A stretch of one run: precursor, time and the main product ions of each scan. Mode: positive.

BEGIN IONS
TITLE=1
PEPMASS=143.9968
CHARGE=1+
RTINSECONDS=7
84.960 100
97.008 12
102.948 6
102.970 16
120.024 32
120.981 5
121.966 5
122.019 39
END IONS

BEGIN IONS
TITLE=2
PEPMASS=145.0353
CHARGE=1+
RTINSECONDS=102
84.960 18
97.008 7
104.009 3
121.966 12
122.019 100
END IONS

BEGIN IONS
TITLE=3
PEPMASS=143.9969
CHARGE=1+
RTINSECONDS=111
78.997 3
84.960 100
97.008 13
102.013 4
102.970 17
120.024 55
121.966 7
122.019 60
END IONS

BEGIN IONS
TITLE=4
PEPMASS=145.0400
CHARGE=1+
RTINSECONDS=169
62.929 5
84.960 11
97.008 7
121.966 22
122.019 100
END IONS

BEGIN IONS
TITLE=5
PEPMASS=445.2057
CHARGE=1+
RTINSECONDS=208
51.007 4
165.051 6
261.990 6
333.080 26
445.204 100
END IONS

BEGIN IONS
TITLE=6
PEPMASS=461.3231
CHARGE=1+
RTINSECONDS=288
50.004 3
75.026 50
90.110 5
92.052 6
126.023 5
152.973 4
227.142 8
298.083 5
335.238 11
461.325 100
END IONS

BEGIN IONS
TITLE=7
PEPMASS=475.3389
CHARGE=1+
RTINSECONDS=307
55.072 1
80.948 3
82.945 17
149.096 2
205.879 1
234.184 1
252.004 1
285.085 1
475.339 100
END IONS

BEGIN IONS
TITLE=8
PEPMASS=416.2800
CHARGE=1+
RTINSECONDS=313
81.070 12
118.087 21
292.889 9
416.283 100
END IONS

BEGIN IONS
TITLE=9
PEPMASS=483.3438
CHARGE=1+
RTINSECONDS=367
52.898 2
52.969 2
153.106 2
204.952 2
252.845 2
483.344 100
END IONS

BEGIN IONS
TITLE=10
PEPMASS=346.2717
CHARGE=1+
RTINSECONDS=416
71.951 6
119.022 6
346.274 100
END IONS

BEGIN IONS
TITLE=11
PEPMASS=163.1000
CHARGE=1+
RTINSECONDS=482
72.937 28
90.948 11
95.085 3
105.034 3
107.085 17
113.964 100
121.101 4
131.974 33
163.098 60
END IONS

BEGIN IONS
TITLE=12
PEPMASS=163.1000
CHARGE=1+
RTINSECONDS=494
72.937 28
90.948 12
112.967 7
113.964 100
131.974 37
163.098 68
END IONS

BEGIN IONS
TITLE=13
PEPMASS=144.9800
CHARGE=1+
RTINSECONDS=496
62.929 18
103.955 13
121.966 100
144.982 4
END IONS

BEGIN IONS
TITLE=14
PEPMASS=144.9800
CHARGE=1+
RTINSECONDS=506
62.929 19
103.956 14
121.966 100
144.982 3
END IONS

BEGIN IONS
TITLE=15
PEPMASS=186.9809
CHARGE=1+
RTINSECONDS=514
83.085 15
88.022 100
122.964 62
169.991 10
END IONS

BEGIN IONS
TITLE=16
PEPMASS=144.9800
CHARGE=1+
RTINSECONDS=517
62.929 19
103.956 14
121.966 100
144.982 4
END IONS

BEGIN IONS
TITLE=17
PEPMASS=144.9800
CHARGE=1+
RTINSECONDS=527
62.929 20
103.956 14
121.966 100
144.982 5
END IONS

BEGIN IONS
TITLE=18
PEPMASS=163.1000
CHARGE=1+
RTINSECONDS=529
72.937 24
90.948 13
113.964 100
122.071 7
123.079 6
131.974 30
163.098 75
END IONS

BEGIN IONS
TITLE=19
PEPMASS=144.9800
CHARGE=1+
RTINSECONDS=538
62.929 19
103.956 15
120.965 4
121.966 100
144.982 4
END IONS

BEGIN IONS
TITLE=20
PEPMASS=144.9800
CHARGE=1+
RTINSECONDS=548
62.929 19
103.956 14
121.966 100
144.982 4
END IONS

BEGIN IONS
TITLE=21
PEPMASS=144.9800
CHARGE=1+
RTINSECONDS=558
62.929 19
103.956 14
121.966 100
144.982 4
END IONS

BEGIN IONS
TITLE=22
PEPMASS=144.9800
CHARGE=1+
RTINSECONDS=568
62.929 22
103.956 15
120.965 3
121.966 100
144.982 4
END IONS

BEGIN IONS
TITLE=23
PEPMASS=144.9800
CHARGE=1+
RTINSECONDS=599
62.929 15
103.955 14
121.966 100
END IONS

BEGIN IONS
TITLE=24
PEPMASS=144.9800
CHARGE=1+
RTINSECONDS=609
62.929 18
103.955 12
121.966 100
144.983 6
END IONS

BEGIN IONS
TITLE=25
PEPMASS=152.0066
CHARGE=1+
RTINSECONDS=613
88.004 100
94.109 7
97.010 41
115.964 10
END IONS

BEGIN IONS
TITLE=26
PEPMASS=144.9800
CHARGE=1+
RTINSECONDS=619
62.930 16
103.956 16
121.966 100
END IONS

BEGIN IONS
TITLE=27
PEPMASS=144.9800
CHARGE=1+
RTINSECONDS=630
62.929 21
103.955 14
121.966 100
END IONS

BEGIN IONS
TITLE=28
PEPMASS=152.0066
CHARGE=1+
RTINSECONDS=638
88.004 100
97.010 27
100.014 17
115.964 21
END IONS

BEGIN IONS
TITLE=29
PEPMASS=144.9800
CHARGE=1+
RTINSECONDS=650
62.929 21
103.956 12
121.966 100
END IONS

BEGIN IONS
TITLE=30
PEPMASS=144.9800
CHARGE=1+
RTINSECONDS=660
62.929 24
103.956 13
121.966 100
END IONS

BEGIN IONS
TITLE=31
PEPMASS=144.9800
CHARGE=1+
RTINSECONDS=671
62.930 21
103.956 12
121.966 100
END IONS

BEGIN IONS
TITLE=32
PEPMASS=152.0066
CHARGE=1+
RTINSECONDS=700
88.004 100
89.002 23
97.009 28
110.071 18
111.021 18
115.964 31
END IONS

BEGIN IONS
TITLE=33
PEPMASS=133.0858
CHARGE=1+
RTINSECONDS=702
89.002 31
89.060 100
107.063 6
117.960 6
END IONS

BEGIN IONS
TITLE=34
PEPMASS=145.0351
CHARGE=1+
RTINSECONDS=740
62.930 4
84.960 11
97.008 8
104.009 3
121.966 20
122.019 100
END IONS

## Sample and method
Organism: Rattus
MS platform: Q Exactive
Preparation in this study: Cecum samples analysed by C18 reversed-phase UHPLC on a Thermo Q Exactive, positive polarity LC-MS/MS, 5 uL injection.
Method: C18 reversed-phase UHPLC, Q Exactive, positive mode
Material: cecum
Study: SEED - Rat Cecum
